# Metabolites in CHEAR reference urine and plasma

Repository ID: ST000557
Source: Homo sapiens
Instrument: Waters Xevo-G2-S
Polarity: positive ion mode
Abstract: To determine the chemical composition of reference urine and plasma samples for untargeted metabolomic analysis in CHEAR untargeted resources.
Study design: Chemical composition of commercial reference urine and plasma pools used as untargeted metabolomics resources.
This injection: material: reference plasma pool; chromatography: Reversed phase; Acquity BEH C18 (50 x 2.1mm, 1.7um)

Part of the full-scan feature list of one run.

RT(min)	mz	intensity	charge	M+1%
7.61	590.107	2.8e3	-	-
7.61	185.051	2.1e3	-	-
7.61	139.057	7.3e2	-	-
7.61	615.168	4.1e2	-	-
7.61	631.090	3.9e2	-	-
7.63	524.367	3.7e5	1	9
7.63	524.661	1.6e5	1	1
7.63	546.351	3.4e4	-	-
7.63	201.051	3.7e3	-	-
7.63	547.369	1.7e3	-	-
7.63	588.083	1.6e3	-	-
7.65	849.212	5.5e2	-	-
7.65	143.064	5.2e2	-	-
7.66	440.323	3.0e3	1	29
7.66	546.383	1.7e3	1	27
7.66	394.282	7.6e2	-	-
7.66	424.370	7.2e2	-	-
7.66	588.148	6.7e2	-	-
7.66	119.068	4.7e2	-	-
7.66	849.235	4.2e2	1	66
7.68	589.141	1.5e3	-	-
7.68	589.085	1.1e3	-	-
7.68	363.311	9.8e2	-	-
7.70	123.045	1.2e3	-	-
7.70	194.124	4.3e2	-	-
7.70	492.326	4.0e2	-	-
7.75	163.076	4.0e4	-	-
7.75	365.379	9.3e3	-	-
7.75	366.049	4.5e2	-	-
7.77	338.107	9.8e3	-	-
7.77	149.217	4.5e3	-	-
7.77	312.244	2.1e3	-	-
7.77	337.257	1.4e3	-	-
7.77	123.041	1.1e3	-	-
7.77	381.092	5.5e2	-	-
7.77	119.071	5.0e2	-	-
7.77	316.132	3.9e2	-	-
7.79	420.300	2.9e4	-	-
7.79	444.298	2.3e3	-	-
7.79	430.388	9.1e2	-	-
7.79	332.151	6.7e2	-	-
7.79	707.299	5.9e2	-	-
7.79	422.309	4.7e2	-	-
7.79	360.185	4.7e2	-	-
7.82	651.233	1.2e3	-	-
7.82	344.161	5.2e2	-	-
7.82	118.086	4.9e2	-	-
7.84	651.214	1.5e3	-	-
7.84	105.031	8.8e2	-	-
7.85	370.284	6.3e4	1	14
7.85	651.248	7.6e2	-	-
7.85	680.267	6.4e2	-	-
7.85	367.146	6.3e2	-	-
7.87	680.244	5.8e2	-	-
7.87	367.140	5.6e2	-	-
7.89	164.079	1.7e3	-	-
7.89	105.034	9.0e2	-	-
7.90	651.223	1.8e3	-	-
7.90	303.119	7.5e2	-	-
7.90	338.257	5.1e2	-	-
7.92	150.072	1.1e3	-	-
7.92	280.110	7.4e2	-	-
7.92	707.282	6.4e2	-	-
7.92	679.294	5.4e2	-	-
7.94	337.103	1.7e5	-	-
7.94	337.339	5.0e4	-	-
7.94	337.574	4.9e3	-	-
7.94	343.151	2.2e3	-	-
7.94	339.112	1.3e3	-	-
7.94	680.255	8.4e2	-	-
7.95	343.154	2.6e3	-	-
7.97	396.299	1.0e5	-	-
7.99	679.264	1.5e3	-	-
7.99	353.073	8.0e2	-	-
7.99	143.061	5.3e2	-	-
8.01	119.068	5.3e2	-	-
